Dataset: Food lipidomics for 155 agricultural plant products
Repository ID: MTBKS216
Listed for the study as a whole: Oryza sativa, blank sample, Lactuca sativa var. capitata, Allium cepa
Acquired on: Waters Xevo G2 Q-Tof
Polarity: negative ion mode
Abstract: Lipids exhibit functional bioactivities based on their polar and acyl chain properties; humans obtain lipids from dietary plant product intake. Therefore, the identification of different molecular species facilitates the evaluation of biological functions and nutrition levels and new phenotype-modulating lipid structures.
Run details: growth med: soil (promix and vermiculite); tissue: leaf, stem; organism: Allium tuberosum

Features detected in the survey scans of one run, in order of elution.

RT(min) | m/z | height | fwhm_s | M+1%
7.05 | 1544.904 | 2.9e2 | 3 | 135
7.05 | 856.611 | 2.6e2 | 4 | -
7.05 | 1545.941 | 2.3e2 | 4 | 143
7.05 | 1471.970 | 2.1e2 | 3 | -
7.05 | 1421.953 | 2.0e2 | 6 | -
7.06 | 793.601 | 2.5e2 | 5 | -
7.06 | 679.534 | 2.4e2 | 2 | -
7.07 | 479.486 | 5.5e2 | 4 | -
7.07 | 320.718 | 3.3e2 | 3 | -
7.08 | 419.354 | 6.1e2 | 3 | -
7.08 | 937.544 | 5.8e2 | 3 | -
7.09 | 870.621 | 6.8e2 | 9 | -
7.09 | 680.547 | 4.0e2 | 5 | -
7.09 | 130.040 | 2.6e2 | 7 | -
7.09 | 493.498 | 3.6e2 | 3 | -
7.09 | 681.547 | 2.9e2 | 2 | -
7.10 | 905.696 | 3.6e2 | 4 | -
7.10 | 219.848 | 2.5e2 | 10 | -
7.10 | 951.529 | 3.8e2 | 2 | -
7.11 | 693.446 | 5.8e2 | 3 | -
7.11 | 187.941 | 3.2e2 | 2 | -
7.11 | 160.844 | 2.6e2 | 2 | -
7.11 | 226.897 | 2.4e2 | 1 | -
7.11 | 694.461 | 2.0e2 | 2 | -
7.11 | 1443.935 | 2.9e2 | 3 | -
7.11 | 588.511 | 2.8e2 | 1 | -
7.11 | 139.010 | 2.7e2 | 2 | -
7.11 | 853.709 | 2.3e2 | 2 | -
7.12 | 144.882 | 4.4e2 | 1 | -
7.12 | 558.538 | 7.9e2 | 2 | -
7.12 | 697.477 | 3.5e2 | 4 | -
7.12 | 142.883 | 3.3e2 | 2 | -
7.12 | 1422.958 | 2.1e2 | 2 | -
7.13 | 389.321 | 2.9e2 | 2 | -
7.13 | 587.501 | 6.8e2 | 5 | -
7.13 | 1467.909 | 2.0e2 | 2 | -
7.13 | 1443.901 | 2.7e2 | 3 | -
7.14 | 681.554 | 4.7e2 | 1 | -
7.14 | 938.542 | 4.0e2 | 4 | -
7.14 | 130.037 | 3.5e2 | 1 | -
